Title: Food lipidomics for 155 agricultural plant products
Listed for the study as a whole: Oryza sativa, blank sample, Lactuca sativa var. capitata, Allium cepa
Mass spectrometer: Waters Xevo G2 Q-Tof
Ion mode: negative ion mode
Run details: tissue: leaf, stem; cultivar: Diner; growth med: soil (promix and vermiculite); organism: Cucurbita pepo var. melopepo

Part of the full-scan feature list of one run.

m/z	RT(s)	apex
141.8708	11	2.5e2
324.7169	11	2.4e2
180.8369	11	6.0e2
197.8099	11	2.9e2
195.8135	11	2.8e2
180.8398	12	6.9e2
221.8388	12	5.1e2
144.8807	12	2.9e2
141.8664	12	2.3e2
102.9472	12	4.9e2
189.8549	12	3.7e2
324.7098	12	2.7e2
109.0396	12	5.6e2
162.8354	12	4.4e2
136.8630	13	3.8e2
322.7178	13	2.8e2
182.9174	13	5.2e2
142.8814	14	3.7e2
114.9885	14	3.4e2
129.9751	15	6.6e2
194.0823	15	3.5e2
462.1802	15	6.6e2
448.1578	15	6.0e2
610.1534	15	5.8e2
101.0225	15	5.1e2
295.1106	15	2.5e2
179.0559	15	8.2e2
113.0227	15	5.4e2
675.2749	15	2.8e2
387.1111	15	2.7e2
740.2550	15	2.4e2
723.2492	15	6.6e2
724.2615	15	5.6e2
182.9676	15	4.2e2
325.0934	15	4.1e2
203.0802	15	2.7e2
158.9780	16	6.2e2
739.2494	16	4.7e2
159.0297	16	2.4e2
161.0441	16	2.3e2
182.9876	16	1.9e2
128.9572	16	8.4e2
417.2171	16	7.6e2
114.9993	16	6.7e2
145.9487	16	5.8e2
171.0757	16	2.3e2
127.0036	17	3.5e2
623.1688	17	4.6e2
134.0489	17	3.7e2
575.1633	17	3.2e2
115.0043	18	6.1e2
465.1080	18	3.5e2
100.0092	19	3.4e2
192.9953	19	2.2e2
477.1059	20	6.6e2
255.0269	20	6.1e2
191.0149	20	2.1e2
421.2125	20	5.0e2
226.9979	20	4.9e2
467.2121	20	7.6e2
255.0303	20	4.4e2
187.0949	20	3.1e2
201.1118	20	3.1e2
137.0072	20	2.7e2
206.9723	20	2.5e2
328.2228	22	3.4e2
439.2661	22	4.8e2
142.8823	22	3.6e2
469.2333	22	3.0e2
160.8419	22	2.4e2
109.0375	22	6.5e2
162.8412	23	2.6e2
329.2242	23	2.4e2
133.0469	23	3.2e2
141.8697	23	2.9e2
320.7236	23	2.8e2
138.0215	23	2.0e2
256.9546	23	3.7e2
182.8397	23	3.4e2
187.8615	23	3.0e2
276.7383	24	4.3e2
136.8626	24	5.0e2
109.0429	24	3.7e2
134.9885	24	2.8e2
166.9095	24	2.6e2
106.0407	24	2.4e2
669.4561	24	2.1e2
178.9764	24	7.7e2
123.9019	24	3.5e2
234.7603	24	3.1e2
161.8872	24	2.2e2
252.9969	24	4.1e2
136.9117	24	3.9e2
329.2378	24	3.1e2
609.1555	25	5.4e2
341.0523	25	4.3e2
180.8976	25	3.6e2
603.3316	25	2.0e2
601.3038	25	3.2e2
323.9976	25	2.9e2
116.9636	25	5.2e2
144.8819	25	2.1e2
234.7675	25	3.2e2
256.9588	26	6.0e2
203.9399	26	2.0e2
126.8839	26	2.0e2
232.7693	26	2.9e2
109.0436	26	4.0e2
136.8568	26	1.9e2
221.8456	27	2.9e2
298.9998	27	2.2e2
341.0549	27	2.9e2
463.0826	27	2.2e2
322.7167	27	4.4e2
322.7107	27	6.0e2
160.8411	27	3.7e2
295.0418	27	2.6e2
276.7439	28	3.0e2
144.8799	28	2.0e2
109.0391	28	4.1e2
221.8406	28	1.9e2
439.2800	28	2.3e2
329.2294	29	2.4e2
213.1456	29	2.1e2
146.9387	29	3.3e2
618.2911	29	2.3e2
341.0488	30	3.8e2
320.7208	30	3.8e2
223.8373	30	2.4e2
256.9534	30	4.3e2
669.4571	30	2.3e2
141.8630	30	2.0e2
322.7164	30	4.5e2
187.8601	30	3.8e2
178.9755	30	2.5e2
601.3057	30	2.5e2
162.8407	31	8.5e2
109.0410	31	7.4e2
463.0889	31	2.1e2
261.8934	31	4.5e2
305.9355	31	4.0e2
107.0236	32	3.9e2
299.0041	32	2.0e2
324.7155	32	3.2e2
197.8056	32	3.2e2
192.9960	32	2.0e2
106.0401	33	5.2e2
144.8752	33	3.6e2
276.7333	33	2.6e2
182.9190	33	4.4e2
255.8207	33	2.1e2
199.8058	33	2.4e2
256.9549	33	3.6e2
278.7394	33	3.5e2
197.8112	33	3.3e2
158.9749	34	2.0e2
609.1514	34	6.3e2
206.9760	34	4.4e2
189.8572	34	4.0e2
320.7186	34	3.3e2
180.9210	34	3.1e2
322.7097	34	3.1e2
182.9221	34	5.8e2
263.8925	35	2.8e2
261.8964	35	2.0e2
180.9262	35	3.1e2
318.7206	35	2.2e2
221.8435	35	5.7e2
164.8354	35	4.6e2
256.9512	35	2.0e2
180.8426	36	7.6e2
132.8680	36	6.9e2
257.8153	36	4.9e2
305.9372	36	1.9e2
137.0103	36	2.9e2
144.8810	36	2.3e2
199.8103	36	2.6e2
691.4254	37	3.8e2
320.7181	37	2.8e2
136.8648	38	3.3e2
144.8813	38	3.2e2
195.8123	39	5.0e2
134.8683	39	4.1e2
164.8378	39	2.8e2
141.8705	39	3.0e2
210.9478	39	7.9e2
187.8603	39	3.9e2
257.8125	39	2.3e2
341.0537	39	7.0e2
206.9713	39	3.0e2
160.8427	40	5.7e2
180.9237	40	4.2e2
259.8196	40	2.1e2
162.8369	40	5.4e2
189.8586	40	2.7e2
221.1600	40	5.0e2
137.0122	40	2.6e2
309.2065	41	8.4e2
187.8589	41	2.8e2
223.8377	41	2.5e2
187.8644	41	2.5e2
322.7176	41	2.7e2
293.1761	42	6.8e2
263.8916	42	3.4e2
206.9732	42	3.5e2
197.8094	42	6.5e2
160.8441	42	5.2e2
136.8634	42	3.6e2
295.0430	43	3.5e2
134.8662	43	4.8e2
195.8109	43	5.6e2
182.9558	44	2.2e2
109.0400	44	6.8e2
303.9393	44	2.0e2
182.9233	44	2.8e2
143.8653	44	2.5e2
199.8056	44	2.1e2
311.2242	45	2.6e2
187.8626	45	4.5e2
125.8789	45	2.4e2
158.9763	45	2.0e2
180.9247	45	3.2e2
144.8840	45	2.7e2
195.8139	46	3.6e2
255.8251	46	3.2e2
671.4675	46	2.5e2
303.9397	47	2.9e2
305.9367	47	2.7e2
206.9704	47	3.1e2
125.8742	47	3.0e2
693.4600	47	2.0e2
221.8434	47	6.3e2
134.8650	47	5.1e2
252.9982	47	3.8e2
236.1057	48	4.0e2
669.4482	48	3.6e2
199.8078	48	3.9e2
178.9784	49	3.1e2
144.8815	49	3.2e2
162.8394	49	6.0e2
257.8155	49	2.2e2
320.7180	50	5.4e2
295.0425	50	2.0e2
197.8071	50	3.7e2
187.8622	50	2.6e2
195.8136	50	3.0e2
318.7165	51	2.1e2
134.8676	51	7.1e2
261.8883	51	5.2e2
174.9588	51	4.5e2
136.8611	51	3.1e2
168.8897	51	2.9e2
219.8472	52	8.5e2
257.8254	52	2.9e2
184.9512	52	2.5e2
123.0546	52	2.1e2
109.0398	52	6.5e2
221.8443	52	5.0e2
180.9241	52	2.8e2
143.8697	52	2.2e2
253.0006	53	2.7e2
306.9335	53	4.1e2
182.8373	53	2.0e2
256.9538	53	4.8e2
322.7152	53	3.6e2
341.0457	53	2.7e2
144.8852	53	2.2e2
255.8215	53	3.8e2
141.8669	54	2.8e2
100.9321	54	2.9e2
263.8929	54	2.2e2
298.9992	54	3.8e2
168.8843	54	2.2e2
194.0806	54	2.2e2
239.0641	54	7.4e2
182.9172	54	5.6e2
187.8583	54	4.8e2
320.7207	54	3.3e2
195.8101	54	3.1e2
210.9528	55	5.4e2
180.9162	55	2.6e2
265.1464	55	2.3e2
223.8377	55	3.0e2
109.0400	55	7.4e2
127.8719	55	2.1e2
320.7141	55	4.2e2
252.9960	56	3.6e2
295.0450	56	3.0e2
180.9211	56	4.4e2
322.7123	56	3.8e2
189.8581	56	3.5e2
144.8793	56	2.5e2
341.0474	56	3.8e2
221.8427	56	6.6e2
134.8670	56	4.6e2
157.9296	56	2.1e2
239.0694	57	4.8e2
123.0572	57	2.3e2
132.8686	57	4.9e2
303.9382	57	2.9e2
322.7215	58	3.5e2
669.4449	58	3.1e2
261.8917	59	2.8e2
137.0084	59	3.7e2
199.8047	59	3.5e2
299.0055	59	3.1e2
182.9230	59	2.2e2
100.9324	60	2.5e2
141.8669	60	4.7e2
259.8153	60	3.6e2
263.8932	61	2.9e2
144.8833	61	2.8e2
324.7149	61	4.0e2
303.9408	61	2.2e2
102.9484	61	2.1e2
197.8100	62	5.3e2
189.8538	62	2.5e2
322.7118	62	5.9e2
257.8193	62	5.6e2
182.9211	62	2.4e2
341.0503	63	4.6e2
255.8245	63	3.2e2
125.8749	64	2.5e2
136.8595	64	2.5e2
141.8690	64	2.2e2
134.8685	64	3.7e2
160.8464	64	5.2e2
162.8395	64	4.4e2
106.0393	64	2.6e2
194.0847	64	2.0e2
206.9724	65	3.5e2
195.8115	65	4.9e2
132.8671	65	5.5e2
141.8657	65	3.5e2
142.8849	66	3.0e2
324.7089	66	3.1e2
141.8694	66	2.3e2
341.0446	67	3.2e2
158.9762	67	2.6e2
146.9646	67	2.0e2
109.0406	67	8.1e2
261.8973	67	5.4e2
160.8420	67	4.8e2
134.8684	67	4.6e2
303.9389	67	2.6e2
309.1754	67	4.0e2
137.0090	68	3.1e2
169.8784	68	2.6e2
295.0473	68	2.5e2
210.9467	68	6.1e2
322.7122	68	5.6e2
255.8217	68	3.0e2
132.8718	68	4.4e2
199.8050	68	3.9e2
324.7156	68	2.6e2
309.1812	69	3.8e2
255.8284	69	3.7e2
206.9730	69	5.0e2
164.8350	69	3.6e2
341.0462	70	3.8e2
132.8672	70	3.7e2
178.9788	70	3.5e2
256.9572	70	3.4e2
180.9271	70	2.8e2
294.2160	71	2.1e2
109.0405	71	6.5e2
180.9227	71	6.4e2
223.8426	71	2.8e2
341.0423	71	4.4e2
197.8080	71	5.2e2
275.2003	71	2.7e2
297.8731	72	3.2e2
164.8380	72	2.5e2
253.0009	72	2.3e2
136.8641	72	2.0e2
144.8840	72	2.7e2
124.0500	73	2.0e2
199.8096	73	2.9e2
106.0379	73	2.4e2
182.9175	73	2.1e2
160.8451	73	6.3e2
320.7183	73	5.3e2
206.9761	73	3.8e2
134.8683	73	3.0e2
132.8695	73	2.8e2
669.4408	73	2.6e2
322.7175	74	7.1e2
371.2798	74	6.3e2
187.8635	74	3.2e2
189.8571	74	2.5e2
195.8166	74	2.5e2
276.7467	74	2.4e2
255.8240	75	5.1e2
293.2095	75	2.6e2
141.8689	75	2.6e2
178.9776	75	2.6e2
722.3788	75	2.0e2
341.0540	75	4.2e2
721.3584	75	3.8e2
210.9497	75	5.6e2
